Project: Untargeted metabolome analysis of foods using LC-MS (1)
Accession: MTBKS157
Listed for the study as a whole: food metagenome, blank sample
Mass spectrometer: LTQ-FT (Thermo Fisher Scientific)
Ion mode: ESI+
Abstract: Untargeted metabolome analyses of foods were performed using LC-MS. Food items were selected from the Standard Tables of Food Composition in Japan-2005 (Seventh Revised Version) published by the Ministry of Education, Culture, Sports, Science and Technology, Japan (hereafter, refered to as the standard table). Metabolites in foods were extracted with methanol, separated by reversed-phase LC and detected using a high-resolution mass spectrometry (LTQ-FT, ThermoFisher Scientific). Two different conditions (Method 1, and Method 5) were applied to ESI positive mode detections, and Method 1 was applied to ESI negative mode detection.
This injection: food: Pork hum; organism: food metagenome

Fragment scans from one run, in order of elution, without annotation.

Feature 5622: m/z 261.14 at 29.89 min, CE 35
50-100%: 244.09.

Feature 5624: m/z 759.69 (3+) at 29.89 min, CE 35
50-100%: 1955.56	1977.83	1985.31	1999.16. 20-50%: 1030.17	1886.56	1952.41	1965.09	1965.91	1967.99.

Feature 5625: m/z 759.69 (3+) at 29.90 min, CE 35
50-100%: 687.20	725.03	1030.10	1030.79	1983.60. 20-50%: 1878.90	1933.66	1945.37	1962.43	1972.94.

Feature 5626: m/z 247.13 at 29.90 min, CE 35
50-100%: 230.00. 20-50%: 202.08	211.87. 5-20%: 184.14	213.07. 0-5%: 132.93	183.18	201.10.

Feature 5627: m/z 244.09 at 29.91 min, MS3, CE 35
50-100%: 198.09	226.09. 20-50%: 197.22. 5-20%: 132.98. 0-5%: 131.84	141.49.

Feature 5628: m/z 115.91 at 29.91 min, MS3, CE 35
50-100%: 69.91. 5-20%: 86.82.

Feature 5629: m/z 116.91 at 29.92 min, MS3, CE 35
50-100%: 70.88. 5-20%: 69.85.

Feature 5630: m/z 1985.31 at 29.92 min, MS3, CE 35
50-100%: 1944.09	1968.19	1973.65. 20-50%: 1868.43	1880.53	1894.98	1923.04	1964.39	1979.48	1981.53.

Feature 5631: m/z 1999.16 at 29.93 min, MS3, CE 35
50-100%: 1931.60	1966.51	1972.40	1983.42	1984.40	1990.70	1998.81. 20-50%: 1955.07	1993.48	1994.73.

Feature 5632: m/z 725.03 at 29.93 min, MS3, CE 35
50-100%: 698.16	707.50. 20-50%: 670.41	681.17	714.30	715.67. 5-20%: 259.14	266.22	468.08	700.46.

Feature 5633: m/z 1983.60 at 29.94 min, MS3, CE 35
50-100%: 1968.73. 20-50%: 1932.54. 5-20%: 1846.34	1940.66	1955.69	1956.48	1958.94	1960.38	1961.24	1966.60.

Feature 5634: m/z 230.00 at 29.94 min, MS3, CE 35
50-100%: 211.89. 20-50%: 202.10	213.11. 5-20%: 184.01	188.07. 0-5%: 183.34	201.18.

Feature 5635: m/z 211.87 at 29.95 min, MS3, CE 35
50-100%: 165.95.

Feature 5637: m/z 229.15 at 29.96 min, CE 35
50-100%: 115.89	116.98. 5-20%: 85.89. 0-5%: 70.11	183.97.

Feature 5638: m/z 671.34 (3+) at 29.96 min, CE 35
50-100%: 1987.21	1994.53. 20-50%: 1890.24	1991.01	1995.70	1999.37. 5-20%: 1931.96	1969.09	1992.04	1996.98.

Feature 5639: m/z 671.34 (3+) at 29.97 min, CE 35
50-100%: 893.76	1980.42	1981.87	1989.75. 20-50%: 1930.96	1956.11	1965.82	1986.35	1990.62	1996.04.

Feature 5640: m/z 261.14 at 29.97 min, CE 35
50-100%: 244.21.

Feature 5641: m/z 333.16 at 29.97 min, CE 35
50-100%: 316.16. 20-50%: 298.96. 0-5%: 269.80.

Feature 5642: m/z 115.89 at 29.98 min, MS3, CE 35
50-100%: 69.87.

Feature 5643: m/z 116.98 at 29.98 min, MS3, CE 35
50-100%: 70.97. 20-50%: 70.04.

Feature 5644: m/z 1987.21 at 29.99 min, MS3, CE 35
50-100%: 1942.65	1955.77	1985.49. 20-50%: 1958.26	1960.07	1975.86. 5-20%: 1934.77	1948.72	1969.02	1981.64.

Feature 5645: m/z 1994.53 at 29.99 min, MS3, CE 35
50-100%: 1926.08. 20-50%: 1950.13	1964.78	1967.48	1969.84	1994.54. 5-20%: 1884.21	1920.50	1946.07	1980.03.

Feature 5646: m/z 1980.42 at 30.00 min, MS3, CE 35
50-100%: 1942.82	1944.54	1948.10	1949.33	1955.73	1968.11	1972.78. 20-50%: 1902.92	1916.37	1971.53.

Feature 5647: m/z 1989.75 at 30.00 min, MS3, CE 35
50-100%: 1967.66. 5-20%: 1884.25	1905.05	1908.92	1923.97	1933.52	1944.84	1948.22	1949.28	1985.02.

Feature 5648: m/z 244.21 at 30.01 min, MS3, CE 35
50-100%: 198.09	226.02. 5-20%: 133.10	197.07. 0-5%: 132.02	140.97.

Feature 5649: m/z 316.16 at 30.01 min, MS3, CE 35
50-100%: 299.17. 5-20%: 130.08	281.05	298.56. 0-5%: 288.22.

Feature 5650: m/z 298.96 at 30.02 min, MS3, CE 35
50-100%: 129.95	281.19. 20-50%: 170.04. 5-20%: 187.97	215.54	271.29.

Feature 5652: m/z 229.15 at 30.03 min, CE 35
50-100%: 115.91. 0-5%: 86.04.

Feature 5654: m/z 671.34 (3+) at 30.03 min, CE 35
50-100%: 1885.09	1966.99	1975.51	1978.36	1999.37. 20-50%: 893.83	1946.37	1958.05	1976.89	1997.34.

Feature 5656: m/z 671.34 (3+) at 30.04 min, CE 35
50-100%: 1915.78	1955.19. 20-50%: 1935.09	1953.71	1978.92	1985.02	1992.89	1998.40. 5-20%: 1903.62	1970.82.

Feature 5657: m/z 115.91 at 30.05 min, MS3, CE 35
50-100%: 69.92.

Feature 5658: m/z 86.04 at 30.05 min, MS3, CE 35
50-100%: 69.14.

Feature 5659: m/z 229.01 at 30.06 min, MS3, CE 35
50-100%: 210.95. 20-50%: 183.03	201.09	212.07. 5-20%: 187.02. 0-5%: 214.41.

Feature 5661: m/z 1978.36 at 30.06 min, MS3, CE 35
50-100%: 1905.39	1943.52. 20-50%: 1899.35	1938.03	1941.71	1959.22	1970.96. 5-20%: 1881.27	1966.55	1978.29.

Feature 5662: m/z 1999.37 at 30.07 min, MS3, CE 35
50-100%: 1956.06	1967.29. 20-50%: 1888.45	1910.10	1919.78	1953.83	1962.40	1976.70	1978.49. 5-20%: 1990.31.

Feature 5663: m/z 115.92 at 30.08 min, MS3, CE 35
50-100%: 69.99.

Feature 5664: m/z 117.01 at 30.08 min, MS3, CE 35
50-100%: 70.90. 20-50%: 70.05. 5-20%: 74.81.

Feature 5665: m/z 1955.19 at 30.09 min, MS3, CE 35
50-100%: 1925.72. 20-50%: 1904.66	1936.90	1937.70	1948.21. 5-20%: 1826.73	1914.00	1941.35	1945.43	1952.60.

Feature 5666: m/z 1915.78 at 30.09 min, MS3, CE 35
50-100%: 1801.08. 20-50%: 1780.52	1877.48	1898.85	1916.10. 5-20%: 1894.79	1900.03	1906.36	1910.06	1914.24.

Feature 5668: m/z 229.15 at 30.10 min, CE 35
50-100%: 115.93. 0-5%: 69.89	86.02.

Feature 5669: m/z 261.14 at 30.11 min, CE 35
50-100%: 243.07.

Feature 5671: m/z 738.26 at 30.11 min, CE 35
50-100%: 589.21	720.31. 5-20%: 442.44	609.34	673.86	677.14	683.94	699.93	712.94	713.99.

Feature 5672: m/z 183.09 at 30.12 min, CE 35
50-100%: 164.98. 20-50%: 146.87. 5-20%: 129.02	141.81. 0-5%: 68.82.

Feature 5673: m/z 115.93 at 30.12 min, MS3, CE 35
50-100%: 69.95. 5-20%: 106.32.

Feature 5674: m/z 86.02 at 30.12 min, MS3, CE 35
50-100%: 68.92.

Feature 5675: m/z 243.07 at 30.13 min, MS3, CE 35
50-100%: 197.04	225.00. 5-20%: 132.06.

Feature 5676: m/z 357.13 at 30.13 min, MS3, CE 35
50-100%: 339.09	340.05. 20-50%: 131.91	226.11. 5-20%: 294.15	311.20	321.98. 0-5%: 244.13.

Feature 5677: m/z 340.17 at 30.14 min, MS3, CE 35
50-100%: 294.12.

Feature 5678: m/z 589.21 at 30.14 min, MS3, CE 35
50-100%: 571.25. 20-50%: 442.14	459.99	553.16. 5-20%: 258.16	296.17	331.84	356.05	432.22	572.27.

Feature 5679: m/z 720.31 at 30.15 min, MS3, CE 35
50-100%: 224.28	571.25. 20-50%: 553.12. 5-20%: 314.35	469.18	588.95	591.33	646.38. 0-5%: 702.18.

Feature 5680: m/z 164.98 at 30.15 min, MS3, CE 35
50-100%: 146.99. 5-20%: 51.29	110.16.

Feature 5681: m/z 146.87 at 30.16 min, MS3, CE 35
50-100%: 68.98	110.99. 20-50%: 87.02	128.87.

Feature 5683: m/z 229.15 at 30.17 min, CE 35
50-100%: 115.99. 5-20%: 85.97. 0-5%: 69.88.

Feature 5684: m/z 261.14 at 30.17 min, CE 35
50-100%: 243.06.

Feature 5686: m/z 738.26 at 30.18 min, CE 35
50-100%: 589.26. 20-50%: 609.11	720.26. 5-20%: 442.07	460.16	656.77	711.68	716.38	717.78	721.44.

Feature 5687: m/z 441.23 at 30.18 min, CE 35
50-100%: 326.19. 20-50%: 227.10. 5-20%: 245.17	423.30	432.35. 0-5%: 168.98	197.08	298.12	308.22	426.19.

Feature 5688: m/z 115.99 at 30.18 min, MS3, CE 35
50-100%: 69.95.

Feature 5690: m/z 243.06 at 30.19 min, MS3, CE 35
50-100%: 197.09	225.07. 5-20%: 132.08.

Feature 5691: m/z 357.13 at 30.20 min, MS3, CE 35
50-100%: 339.27	340.18. 20-50%: 132.03	294.30	321.93. 5-20%: 226.06	311.00	320.92. 0-5%: 244.04	314.29.

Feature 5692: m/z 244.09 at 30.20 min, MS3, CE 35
50-100%: 226.09. 5-20%: 129.07	202.28	226.91. 0-5%: 132.74	198.06	209.16	216.16.

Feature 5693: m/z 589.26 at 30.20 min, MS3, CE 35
50-100%: 553.04	571.29. 20-50%: 258.22	331.18	356.06	442.17	460.13	554.46. 5-20%: 314.22	373.10.

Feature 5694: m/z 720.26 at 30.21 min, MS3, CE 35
50-100%: 450.41	571.80	589.20. 20-50%: 543.23	684.51. 5-20%: 442.01	666.42.

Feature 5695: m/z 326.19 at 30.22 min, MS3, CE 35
50-100%: 196.95. 20-50%: 168.92. 5-20%: 298.16	308.22. 0-5%: 226.97.

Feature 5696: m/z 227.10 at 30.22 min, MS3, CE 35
50-100%: 209.16. 5-20%: 116.13. 0-5%: 181.13.

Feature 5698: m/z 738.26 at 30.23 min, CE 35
50-100%: 589.21. 20-50%: 639.69	720.16. 5-20%: 459.89	571.37	576.48	609.18	679.62	681.42	719.47.

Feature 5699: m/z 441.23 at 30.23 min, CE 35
50-100%: 326.22. 20-50%: 227.10. 5-20%: 197.07	245.03	423.27. 0-5%: 169.14	208.91	396.71	411.98	432.02.

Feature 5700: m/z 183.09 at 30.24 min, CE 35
50-100%: 164.98. 20-50%: 146.88. 5-20%: 128.98	141.90.

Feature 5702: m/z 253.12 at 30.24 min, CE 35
50-100%: 166.05	207.06	235.03.

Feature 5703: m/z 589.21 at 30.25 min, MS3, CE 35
50-100%: 571.34. 20-50%: 424.23	442.34	460.32. 5-20%: 313.40	332.14	349.02	478.33	535.57	572.27.

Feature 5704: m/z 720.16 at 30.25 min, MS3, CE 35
50-100%: 314.27	425.40	554.32	702.26. 20-50%: 371.99	501.19. 5-20%: 389.66	553.34	571.32.

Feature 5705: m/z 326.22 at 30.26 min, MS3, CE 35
50-100%: 197.06. 20-50%: 169.09	308.27. 5-20%: 298.18. 0-5%: 229.20.

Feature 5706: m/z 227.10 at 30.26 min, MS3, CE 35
50-100%: 209.20. 5-20%: 54.62	109.53	180.97. 0-5%: 114.22.

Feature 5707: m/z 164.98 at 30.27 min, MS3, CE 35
50-100%: 146.90. 20-50%: 128.95. 0-5%: 68.89.

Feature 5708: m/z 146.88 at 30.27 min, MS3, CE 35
50-100%: 68.89	85.09	111.01.

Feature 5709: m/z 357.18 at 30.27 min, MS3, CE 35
50-100%: 339.06	340.14. 20-50%: 131.92	225.88	294.19	321.97. 0-5%: 241.75	246.25	311.21	329.27.

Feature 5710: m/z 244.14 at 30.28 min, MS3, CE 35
50-100%: 226.13. 20-50%: 227.04. 5-20%: 133.06	209.07. 0-5%: 168.64.

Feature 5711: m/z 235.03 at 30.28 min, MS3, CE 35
50-100%: 207.06. 20-50%: 206.14. 5-20%: 119.98	146.17	216.90. 0-5%: 188.87	189.90.

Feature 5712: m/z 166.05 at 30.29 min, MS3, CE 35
50-100%: 119.96. 5-20%: 148.99.

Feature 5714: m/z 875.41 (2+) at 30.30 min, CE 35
50-100%: 763.59	772.48	857.69	1173.74	1179.74. 20-50%: 758.74	816.44	853.14	1180.69	1294.63.

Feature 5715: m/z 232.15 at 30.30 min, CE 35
50-100%: 173.01. 20-50%: 84.91. 0-5%: 144.10	154.76	214.13.

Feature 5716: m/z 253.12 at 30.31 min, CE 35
50-100%: 166.01	207.11	235.08.

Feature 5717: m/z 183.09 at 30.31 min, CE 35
50-100%: 164.95. 20-50%: 146.90. 5-20%: 128.99	141.82.

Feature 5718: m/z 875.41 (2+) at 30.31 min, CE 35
50-100%: 754.87	763.63	772.61	807.16	816.24	857.51	858.27	1173.70	1179.63	1294.93.

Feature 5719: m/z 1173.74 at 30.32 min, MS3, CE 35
50-100%: 575.03	1128.71	1155.70. 20-50%: 1111.79	1145.64. 5-20%: 461.41.

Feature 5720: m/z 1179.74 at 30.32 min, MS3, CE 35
50-100%: 719.33	803.99	1127.54. 20-50%: 743.50	1034.47	1135.79. 5-20%: 600.25	920.39	1078.64	1082.05.

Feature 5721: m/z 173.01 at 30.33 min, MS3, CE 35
50-100%: 84.97. 5-20%: 70.98	154.66.

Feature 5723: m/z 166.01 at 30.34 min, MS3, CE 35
50-100%: 120.09. 5-20%: 148.90. 0-5%: 147.91.

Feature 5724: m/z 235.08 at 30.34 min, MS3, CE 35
50-100%: 207.15. 20-50%: 206.07. 5-20%: 120.03. 0-5%: 189.09.

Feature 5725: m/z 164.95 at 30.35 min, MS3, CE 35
50-100%: 146.92. 20-50%: 128.94. 5-20%: 69.05. 0-5%: 111.05.

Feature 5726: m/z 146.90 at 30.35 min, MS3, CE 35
50-100%: 68.77. 20-50%: 128.99. 5-20%: 66.88.

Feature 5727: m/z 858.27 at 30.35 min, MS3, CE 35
50-100%: 772.70. 20-50%: 617.78	629.28	774.98. 5-20%: 422.60	767.79.

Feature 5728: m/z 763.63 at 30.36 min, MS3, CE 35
50-100%: 742.04	746.07	750.18. 20-50%: 470.53	732.05	737.59. 5-20%: 648.95.

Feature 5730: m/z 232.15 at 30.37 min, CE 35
50-100%: 173.07. 20-50%: 84.95. 0-5%: 144.07.

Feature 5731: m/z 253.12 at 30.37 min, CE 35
50-100%: 165.99	207.12	235.04.

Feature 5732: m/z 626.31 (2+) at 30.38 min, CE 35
50-100%: 384.43	740.43	868.34. 20-50%: 512.49	569.23	609.52	615.78	735.99	1078.35. 5-20%: 683.58.

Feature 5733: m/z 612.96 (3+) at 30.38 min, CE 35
50-100%: 569.00	753.42. 20-50%: 601.91	671.99	754.14	852.63	1820.30. 5-20%: 559.59	657.45	1822.89.

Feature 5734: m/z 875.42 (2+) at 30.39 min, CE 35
50-100%: 763.81	772.47	857.42	1173.65	1179.64	1294.68. 20-50%: 754.55	758.59	806.92	816.00.

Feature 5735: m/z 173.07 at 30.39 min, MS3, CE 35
50-100%: 84.83. 5-20%: 154.63.

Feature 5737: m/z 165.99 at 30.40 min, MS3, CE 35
50-100%: 119.94. 5-20%: 148.95.

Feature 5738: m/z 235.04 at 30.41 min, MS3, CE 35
50-100%: 207.15. 20-50%: 206.17. 5-20%: 189.09. 0-5%: 53.91	69.95	120.19	160.15	166.08	190.06	217.03.
